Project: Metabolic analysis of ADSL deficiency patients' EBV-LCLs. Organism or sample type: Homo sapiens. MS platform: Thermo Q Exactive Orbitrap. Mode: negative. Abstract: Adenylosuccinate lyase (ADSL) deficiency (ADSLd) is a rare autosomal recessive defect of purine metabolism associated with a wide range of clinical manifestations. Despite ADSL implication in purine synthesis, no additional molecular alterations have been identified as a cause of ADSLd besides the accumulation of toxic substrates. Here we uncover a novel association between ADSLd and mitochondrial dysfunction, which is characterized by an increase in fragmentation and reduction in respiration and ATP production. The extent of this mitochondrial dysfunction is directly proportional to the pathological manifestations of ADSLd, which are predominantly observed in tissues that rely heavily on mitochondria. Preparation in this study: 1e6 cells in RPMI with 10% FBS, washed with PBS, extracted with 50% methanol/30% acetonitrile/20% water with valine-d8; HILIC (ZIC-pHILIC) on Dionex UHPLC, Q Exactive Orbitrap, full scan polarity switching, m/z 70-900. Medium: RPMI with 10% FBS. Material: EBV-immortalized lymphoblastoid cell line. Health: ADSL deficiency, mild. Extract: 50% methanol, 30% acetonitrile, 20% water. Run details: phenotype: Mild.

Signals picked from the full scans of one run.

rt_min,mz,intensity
12.01,216.981,4.8e4
12.03,195.906,3.1e5
12.03,272.883,3.1e5
12.03,188.939,2.4e5
12.03,180.067,6.4e4
12.03,163.113,5.0e4
12.05,224.916,2.3e5
12.05,229.012,1.8e5
12.05,264.908,1.5e5
12.05,74.994,8.2e4
12.05,123.045,5.9e4
12.05,290.988,5.6e4
12.05,114.938,5.3e4
12.05,252.169,5.2e4
12.05,166.040,4.8e4
12.07,71.014,3.6e5
12.07,448.005,2.5e5
12.07,72.993,1.5e5
12.07,428.027,1.1e5
12.07,279.233,6.6e4
12.09,133.021,5.9e5
12.09,121.041,3.0e5
12.09,322.045,2.6e5
12.09,125.900,1.5e5
12.09,114.999,1.3e5
12.09,545.981,8.3e4
12.09,203.067,8.0e4
12.11,87.009,3.6e5
12.11,154.996,2.1e5
12.11,232.940,1.8e5
12.11,260.892,1.8e5
12.11,215.937,1.5e5
12.11,466.003,9.8e4
12.11,300.885,8.9e4
12.13,308.992,4.6e5
12.13,96.960,3.5e5
12.13,72.993,2.1e5
12.13,267.036,1.6e5
12.13,252.973,1.2e5
12.16,101.024,4.0e5
12.16,386.970,1.7e5
12.16,135.082,1.3e5
12.16,88.004,9.7e4
12.18,132.997,4.7e5
12.18,523.999,2.9e5
12.18,75.009,2.4e5
12.18,275.022,2.3e5
12.18,308.969,1.2e5
12.20,259.022,5.5e5
12.20,96.977,2.9e5
12.20,133.001,2.1e5
12.20,272.948,1.7e5
12.20,652.801,1.5e5
12.20,133.056,1.5e5
12.22,118.952,6.8e5
12.22,129.092,6.3e5
12.22,133.029,5.5e5
12.22,213.186,9.2e4
12.24,152.927,4.6e5
12.24,87.009,4.1e5
12.24,308.058,1.3e5
12.24,357.000,1.3e5
12.24,182.997,9.6e4
12.26,115.040,5.3e5
12.26,98.974,4.9e5
12.26,73.030,4.9e5
12.26,180.952,3.5e5
12.26,232.894,1.4e5
12.26,176.944,1.0e5
12.26,294.928,9.9e4
12.26,621.978,5.8e4
12.26,159.103,5.0e4
12.28,314.906,6.9e5
12.28,532.842,2.7e5
12.28,630.819,1.6e5
12.28,158.925,1.4e5
12.28,140.986,8.1e4
12.28,632.782,6.7e4
12.28,294.872,6.6e4
12.28,125.061,6.1e4
12.30,412.883,6.7e5
12.30,136.962,6.3e5
12.30,390.901,4.6e5
12.30,510.860,2.5e5
12.30,445.054,2.3e5
12.30,512.823,1.7e5
12.30,198.992,1.4e5
12.30,172.025,1.3e5
12.30,728.796,8.9e4
12.30,454.839,8.8e4
12.30,356.862,6.4e4
12.32,198.918,2.4e5
12.32,175.946,1.6e5
12.32,98.956,1.5e5
12.32,189.052,1.5e5
12.32,136.950,1.2e5
12.32,223.134,1.1e5
12.32,414.847,1.1e5
12.32,610.800,7.1e4
12.32,118.051,6.5e4
